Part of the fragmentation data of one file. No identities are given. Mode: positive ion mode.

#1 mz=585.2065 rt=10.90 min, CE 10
182.9440:1 196.1053:1 254.7708:1 305.2391:1 310.2133:1 325.9592:1 409.0707:2 487.2145:1 521.3983:1 585.2087:100

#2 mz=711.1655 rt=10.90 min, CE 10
360.0690:100 374.0850:8

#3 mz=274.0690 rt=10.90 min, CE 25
98.0215:15 105.0701:15 177.0549:13 196.1124:100 216.9817:14 227.9977:16 228.1024:13 234.0074:11 252.0183:17 274.0691:75

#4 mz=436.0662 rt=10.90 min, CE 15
187.0028:16 214.9975:26 233.0084:40 275.0189:100 293.0299:19 330.0290:12 334.0236:18 376.0341:18 394.0456:17 395.0056:75

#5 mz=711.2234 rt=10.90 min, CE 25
255.1023:30 273.1134:22 299.0923:29 317.1033:16 322.1447:100 340.1552:36 418.2030:20 435.2287:45 479.2184:27 523.2090:72

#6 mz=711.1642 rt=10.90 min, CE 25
144.0446:5 178.2267:4 181.0106:4 184.0368:100 199.0212:31 202.0470:3 330.1000:4 356.0734:5 360.0687:75 374.0846:12

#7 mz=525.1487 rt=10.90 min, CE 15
62.0499:2 88.8604:2 104.1424:2 177.0547:5 197.2509:2 268.1019:3 274.0688:100 291.9734:3 325.6992:3 456.1191:2

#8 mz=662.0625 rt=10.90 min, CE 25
149.0521:2 177.0548:5 178.0581:2 364.9976:3 448.9976:3 467.0084:100 485.0190:29 486.1043:3 632.2855:2 633.9758:2

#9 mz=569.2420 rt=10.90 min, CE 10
393.2094:5 408.0226:1 569.2417:100

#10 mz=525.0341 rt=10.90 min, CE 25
121.0285:13 177.0551:36 252.9781:46 269.9913:14 270.9891:50 273.9628:38 274.0693:64 291.9737:25 424.0239:65 481.0439:100

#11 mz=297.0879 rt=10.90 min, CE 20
163.0858:2 175.0859:7 200.0346:21 214.9170:4 232.9278:24 250.9384:15 255.9440:3 256.2632:3 279.1336:6 297.0879:100

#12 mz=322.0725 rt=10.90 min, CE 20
144.0444:4 158.0246:4 204.0304:6 234.0064:2 248.0547:2 252.0180:5 255.0300:4 299.0205:2 304.0815:2 322.0722:100

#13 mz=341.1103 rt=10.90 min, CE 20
150.9336:1 164.0706:7 165.0741:8 165.0908:3 295.0265:3 297.1195:2 299.0812:1 311.0985:2 323.0974:1 341.1092:100

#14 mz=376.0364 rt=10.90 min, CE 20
144.0446:24 232.9970:17 236.0231:49 260.0232:48 278.0334:73 288.0182:75 306.0287:100 316.0134:38 324.0397:19 334.0238:75

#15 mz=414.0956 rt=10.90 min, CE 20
224.9945:6 233.0250:3 243.0049:7 264.0685:4 292.0622:100 310.0728:79 352.0951:10 354.0638:4 372.0729:9 414.0968:5

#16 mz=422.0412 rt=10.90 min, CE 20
193.1223:13 211.1331:9 260.0237:23 278.0340:31 288.0186:21 306.0290:28 316.0134:51 334.0239:100 376.0349:20 394.0445:18

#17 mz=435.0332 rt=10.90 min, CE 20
144.0446:7 145.1221:5 259.0950:5 277.9964:7 305.9914:5 313.9963:12 332.0059:7 350.0181:5 375.9969:7 394.0070:100

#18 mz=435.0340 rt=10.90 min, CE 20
144.0447:5 234.0061:6 253.9965:7 277.9962:9 313.9964:16 332.0077:7 334.0238:6 350.0179:7 394.0077:100 412.0183:7

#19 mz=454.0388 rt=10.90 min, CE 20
178.2276:10 234.0173:15 243.1232:9 278.0071:15 278.1022:9 278.1370:27 292.9917:14 296.0186:21 394.0068:100 395.0056:9

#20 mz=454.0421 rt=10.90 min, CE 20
234.0178:22 278.0085:15 292.9931:12 296.0188:19 320.0526:7 348.0032:8 348.0483:12 394.0075:100 395.0052:28 412.0186:8

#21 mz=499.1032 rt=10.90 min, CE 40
232.0647:4 242.0491:19 252.0183:10 258.0441:9 260.0597:100 276.0547:9 278.0703:17 286.0391:5 304.0496:10 322.0602:5

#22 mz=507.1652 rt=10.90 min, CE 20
309.1118:9 313.1187:2 327.1229:9 335.0917:9 353.1022:100 376.1180:7 489.1542:18 507.1654:62

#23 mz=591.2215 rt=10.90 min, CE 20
144.0440:3 174.1432:2 184.1845:2 239.7743:2 274.3009:2 435.1364:2 450.5486:2 559.0466:2 585.9437:2 591.2234:100

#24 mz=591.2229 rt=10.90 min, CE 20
144.0444:4 151.1184:3 187.0031:3 221.7933:3 240.2074:3 266.1674:2 365.7681:2 370.1942:2 375.8485:2 591.2235:100

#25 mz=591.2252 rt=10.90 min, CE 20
138.0092:3 164.7988:2 178.2255:7 335.9357:3 349.0098:3 392.9016:3 415.3422:3 489.6694:3 591.2233:100

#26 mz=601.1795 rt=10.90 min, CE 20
98.1096:5 187.1598:5 188.1470:5 285.9088:5 331.1526:5 376.6931:4 425.1468:100 583.1711:7 591.4536:4 601.1791:31

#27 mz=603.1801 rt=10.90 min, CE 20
74.8826:5 252.0405:6 383.7805:5 408.0209:5 427.1480:100 446.4396:5 468.7609:5 576.1019:5 585.1706:6 603.1787:98

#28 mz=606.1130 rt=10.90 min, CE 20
178.2218:10 252.0181:6 294.0286:10 295.0494:10 351.0397:12 373.0593:7 410.0405:7 411.0615:10 430.0818:100 430.1160:7

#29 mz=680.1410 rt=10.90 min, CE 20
70.9715:6 382.9694:8 410.0539:12 423.1146:7 429.0613:15 484.9810:33 485.0862:100 487.1285:6 502.9902:20 625.1376:7

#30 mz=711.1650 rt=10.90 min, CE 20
144.0441:3 178.2272:4 184.0372:35 199.0218:11 360.0693:100 374.0876:7

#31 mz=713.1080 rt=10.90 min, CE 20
275.0072:14 278.0333:10 306.0286:9 316.0128:54 330.9974:53 334.0235:100 349.0080:18 376.0341:88 391.0190:43 394.0448:86

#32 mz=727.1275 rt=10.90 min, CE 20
144.0442:5 178.2282:5 330.0284:100 348.0393:13 372.0390:20 390.0092:5 390.0495:36 408.0605:12 417.0755:19 432.0597:6

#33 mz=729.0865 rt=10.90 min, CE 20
144.0447:8 162.0549:9 294.0061:20 322.0006:7 359.0112:12 377.0223:24 392.0066:100 395.0327:69 410.0175:69 433.0337:12

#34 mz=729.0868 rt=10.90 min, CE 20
130.0655:9 144.0447:13 178.2258:9 275.9955:11 306.0058:9 359.0122:20 377.0229:32 392.0067:100 395.0327:26 410.0178:20

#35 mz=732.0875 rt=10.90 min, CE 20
144.0454:5 148.0554:5 219.0749:5 314.9950:4 329.0251:4 380.0222:7 394.0075:17 395.0073:100 413.0164:11 536.2965:5

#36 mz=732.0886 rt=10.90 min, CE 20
143.9089:6 178.2263:21 378.0189:9 380.0219:13 394.0088:18 395.0072:100 412.1608:6 413.0176:9 589.2670:6 639.4480:6

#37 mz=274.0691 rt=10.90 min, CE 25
98.0214:4 105.0703:12 144.0446:5 177.0547:3 181.0891:10 196.1125:100 227.9979:4 228.0546:4 234.0082:4 274.0694:17

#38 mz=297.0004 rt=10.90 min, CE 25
169.0177:12 176.9865:11 183.9889:40 184.9840:10 194.9970:68 200.9677:22 213.0076:70 227.9786:20 255.9734:100 273.9839:88

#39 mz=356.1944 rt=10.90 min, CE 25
114.0666:100 163.0393:13 164.0430:11 180.1024:12 249.0696:7 253.0391:35 253.0633:15 271.0500:17 271.0739:9 332.9961:7

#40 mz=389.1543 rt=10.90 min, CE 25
177.0550:7 178.0500:6 239.0343:6 306.0251:6 314.0668:16 331.0201:19 348.0136:5 350.0145:36 361.0303:17 389.1536:100

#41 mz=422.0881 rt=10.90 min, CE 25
143.0100:26 182.1172:100 183.1206:8 204.0993:11 246.1121:9 340.1759:4 341.1790:9 342.1311:26 343.1339:4 422.0879:28

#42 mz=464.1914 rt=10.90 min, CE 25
90.0892:26 177.0528:4 199.0737:100 200.0772:8 243.1477:4 262.0768:2 288.1214:3 289.1535:8 306.0676:2 375.1065:11

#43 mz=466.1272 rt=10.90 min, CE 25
174.0458:100 177.0546:6 285.0540:67 290.1021:36 290.1386:15 308.0443:31 326.0550:22 350.0545:12 448.1194:7 466.1297:18

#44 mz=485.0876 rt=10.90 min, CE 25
177.0551:20 234.0076:11 252.0187:18 290.0349:9 308.0449:33 326.0551:28 365.0675:16 410.0558:54 428.0659:34 485.0873:100

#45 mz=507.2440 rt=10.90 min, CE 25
248.0898:2 265.1165:100 293.0571:2 319.0361:20 331.1293:4

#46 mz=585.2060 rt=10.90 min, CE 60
56.9650:11 100.9912:10 119.0018:20 145.0174:25 163.0279:88 189.0435:71 207.0541:75 233.0697:100 251.0803:20 277.0959:34

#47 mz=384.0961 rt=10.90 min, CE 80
56.9649:100 74.9754:5 91.0542:6 100.9909:11 119.0017:30 137.0118:7 140.9843:5 163.0276:9 176.0016:8 194.0124:13

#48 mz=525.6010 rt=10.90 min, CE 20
86.0968:14 144.0447:41 162.0551:100 269.0446:33 278.0499:67 350.0917:15 357.0605:90 391.0186:17 394.0447:21 508.2278:18

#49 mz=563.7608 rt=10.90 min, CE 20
70.0653:100 178.2289:13 268.1294:34 325.1504:9 371.2271:23 387.0953:9 388.0466:21 429.1048:24 430.2009:14 438.1982:8

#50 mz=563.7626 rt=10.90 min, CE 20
70.0653:100 268.1291:32 325.1508:12 371.2274:17 388.0462:19 429.1054:20 430.2008:14 458.7105:12 478.7281:11 535.2512:12

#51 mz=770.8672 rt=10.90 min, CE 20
70.0653:30 219.0977:18 268.1291:11 316.1506:100 317.1538:15 424.2198:51 425.2219:10 486.2203:18 521.2720:17 583.2742:10

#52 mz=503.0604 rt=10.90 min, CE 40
145.0287:27 177.0550:100 178.2264:5 179.9958:4 223.9857:5 226.0016:7 250.9854:6 251.9803:17 264.0531:5 269.9912:36

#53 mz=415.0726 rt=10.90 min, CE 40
306.0246:14 312.0456:22 313.0487:100 324.0648:97 341.0436:30 349.0187:20 350.0146:19 352.0593:18 359.0543:43 370.0702:73

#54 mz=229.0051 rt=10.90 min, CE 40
56.9650:5 98.9756:12 115.9824:13 116.9663:7 116.9861:12 130.0653:17 134.9967:6 140.9776:6 144.0445:32 158.9881:100

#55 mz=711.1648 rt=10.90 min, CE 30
130.0649:5 144.0445:5 181.0108:5 184.0370:100 199.0215:32 202.0477:2 356.0750:5 360.0691:26 374.0854:8 687.5180:2

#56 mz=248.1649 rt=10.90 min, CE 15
225.0050:1 248.1648:100

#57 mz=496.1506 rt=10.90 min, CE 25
275.0601:11 404.1570:3 409.1181:100 496.1500:4

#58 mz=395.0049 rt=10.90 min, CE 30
142.0177:39 144.0446:100 160.0283:46 219.0640:17 219.0996:30 219.9953:22 260.9831:32 272.9834:16 278.9942:18 289.0143:20

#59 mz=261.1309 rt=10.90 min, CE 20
261.1311:100

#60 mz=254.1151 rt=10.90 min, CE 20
254.1152:100 254.2477:1

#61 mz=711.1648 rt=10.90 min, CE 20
184.0371:36 199.0215:12 360.0691:100 374.0855:10

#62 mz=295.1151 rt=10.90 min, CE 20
150.0776:100 295.1152:6

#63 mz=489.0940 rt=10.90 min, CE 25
234.0078:18 252.0184:46 260.0599:7 270.0289:17 291.0293:9 304.0498:8 309.0401:20 354.0292:44 372.0397:48 429.0613:100

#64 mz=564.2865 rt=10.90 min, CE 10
371.2274:100 372.2307:3 564.2863:52

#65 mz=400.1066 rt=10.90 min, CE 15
182.1178:3 205.0160:1 224.0376:1 320.1496:13 400.1064:100

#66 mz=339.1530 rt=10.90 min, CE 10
163.0748:1 297.9994:1 339.1531:100

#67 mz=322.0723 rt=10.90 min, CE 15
158.0246:1 204.0302:2 252.0182:2 270.0288:1 297.0534:1 322.0722:100

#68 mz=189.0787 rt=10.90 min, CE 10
158.0604:1 160.0759:1 163.0281:1 165.9629:1 165.9821:1 174.0553:1 189.0788:100

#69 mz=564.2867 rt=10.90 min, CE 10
371.2276:100 372.2311:2 564.2865:54

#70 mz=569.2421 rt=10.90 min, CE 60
130.0652:3 144.0444:2 206.0111:3 393.2095:100

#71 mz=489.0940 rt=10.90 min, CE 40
194.0127:14 208.0284:13 213.0074:8 215.9972:19 234.0079:82 252.0184:100 260.0599:15 270.0290:33 309.0398:9 354.0293:9

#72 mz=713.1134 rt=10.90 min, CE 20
275.0076:18 278.0335:14 306.0286:12 316.0130:56 330.9975:45 334.0237:95 349.0077:17 376.0342:97 391.0184:55 394.0445:100

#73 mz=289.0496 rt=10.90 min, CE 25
148.0753:3 168.1015:4 222.0435:55 237.9082:6 240.0542:100 241.0577:5 248.0228:6 258.0648:18 266.0335:42 284.0441:37

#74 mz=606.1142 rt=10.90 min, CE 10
410.0400:20 411.0606:6 430.0815:100 448.0913:3 606.1129:9

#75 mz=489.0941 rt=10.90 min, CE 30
215.9971:14 234.0078:68 252.0184:100 260.0600:27 270.0290:36 304.0500:12 309.0400:40 354.0291:63 372.0397:66 429.0612:35

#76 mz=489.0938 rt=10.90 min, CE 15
429.0613:100

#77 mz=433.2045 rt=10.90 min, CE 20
205.0855:1 223.0963:3 313.1179:2 347.1055:1 373.1466:1 433.2043:100

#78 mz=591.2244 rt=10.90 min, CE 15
395.1857:1 433.1548:2 591.2237:100

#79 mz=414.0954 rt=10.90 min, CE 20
233.0251:4 243.0052:9 292.0619:100 310.0726:76 349.9345:5 352.0947:6 354.0628:4 372.0736:7 390.9995:4 414.0951:7

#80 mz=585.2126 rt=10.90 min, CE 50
145.0167:8 163.0273:26 189.0431:41 207.0537:36 233.0693:100 251.0798:19 259.0848:13 277.0955:43 321.1214:16 365.1478:13

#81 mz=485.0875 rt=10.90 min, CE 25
177.0549:25 234.0077:15 252.0183:32 270.0288:12 308.0446:49 326.0552:44 365.0660:32 410.0551:100 428.0658:69 485.0870:36

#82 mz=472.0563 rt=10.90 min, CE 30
135.0430:100 148.0747:68 237.0075:56 238.0155:68 326.0707:44 327.0547:94 331.0497:54 342.0656:73 345.0655:80 385.0841:83

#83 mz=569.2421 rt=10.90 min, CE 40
393.2095:100

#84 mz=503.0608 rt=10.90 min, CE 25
121.0286:5 177.0548:100 208.0971:7 251.9804:17 269.9909:71 384.0383:20 400.9415:7 401.9408:8 415.0796:4 428.0279:21

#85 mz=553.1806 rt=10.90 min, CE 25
177.0547:3 288.0848:100

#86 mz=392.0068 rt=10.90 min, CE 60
116.0495:8 130.0651:4 144.0445:100 144.9582:3 149.0234:4 189.9950:7 215.9742:8 217.9898:3 233.9849:10 251.9955:7

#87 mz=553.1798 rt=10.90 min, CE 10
288.0845:100

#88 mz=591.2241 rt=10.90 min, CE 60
131.0081:31 151.0343:64 193.0448:23 195.0605:66 239.0867:90 243.1204:41 265.1024:28 283.1128:31 287.1465:35 393.2095:100

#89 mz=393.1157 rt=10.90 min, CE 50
56.9643:40 133.0168:90 145.0168:24 163.0274:67 177.0431:100 189.0431:37 203.0587:36 207.0537:25 221.0693:29 233.0694:68

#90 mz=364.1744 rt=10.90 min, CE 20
276.1583:100 364.1747:3

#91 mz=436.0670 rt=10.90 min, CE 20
187.0029:41 205.0131:19 214.9977:52 233.0084:100 275.0187:71 278.0461:31 278.9938:28 316.0133:24 334.0232:34 395.0058:90

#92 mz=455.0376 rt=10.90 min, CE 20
177.9786:25 205.9735:36 265.9943:24 279.0070:53 293.9897:66 297.0163:100 306.9884:17 312.0005:24 395.0069:91 396.0032:17

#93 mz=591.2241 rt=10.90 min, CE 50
151.0343:16 195.0605:30 239.0867:56 243.1205:16 265.1024:30 283.1129:25 287.1467:19 327.1391:27 393.2096:100 415.1915:35

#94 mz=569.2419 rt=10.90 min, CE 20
393.2097:100 569.2418:50

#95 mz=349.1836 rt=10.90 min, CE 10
349.1835:100

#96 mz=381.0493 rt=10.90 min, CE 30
158.9954:4 186.9904:5 205.0165:11 223.0270:100 224.0304:5 241.0376:68 242.0410:4 265.0377:15 283.0485:4 293.0327:7

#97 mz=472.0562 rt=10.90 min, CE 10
370.0607:63 371.0662:7 384.0760:25 385.0840:34 388.0713:26 400.0713:86 401.0744:14 428.0661:44 429.0719:16 472.0560:100

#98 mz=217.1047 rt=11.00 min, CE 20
217.1049:100

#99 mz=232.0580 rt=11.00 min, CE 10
130.0494:4 132.1014:1 152.0702:2 164.0372:2 173.0629:1 186.1123:4 190.0894:2 209.0133:8 214.1073:3 232.0580:100

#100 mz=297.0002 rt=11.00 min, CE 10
121.0287:3 183.9888:11 194.9966:7 211.9836:5 213.0073:11 253.0101:7 255.9733:29 273.9840:100 279.2319:9 291.9945:21

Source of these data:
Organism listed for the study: Homo sapiens
Dataset: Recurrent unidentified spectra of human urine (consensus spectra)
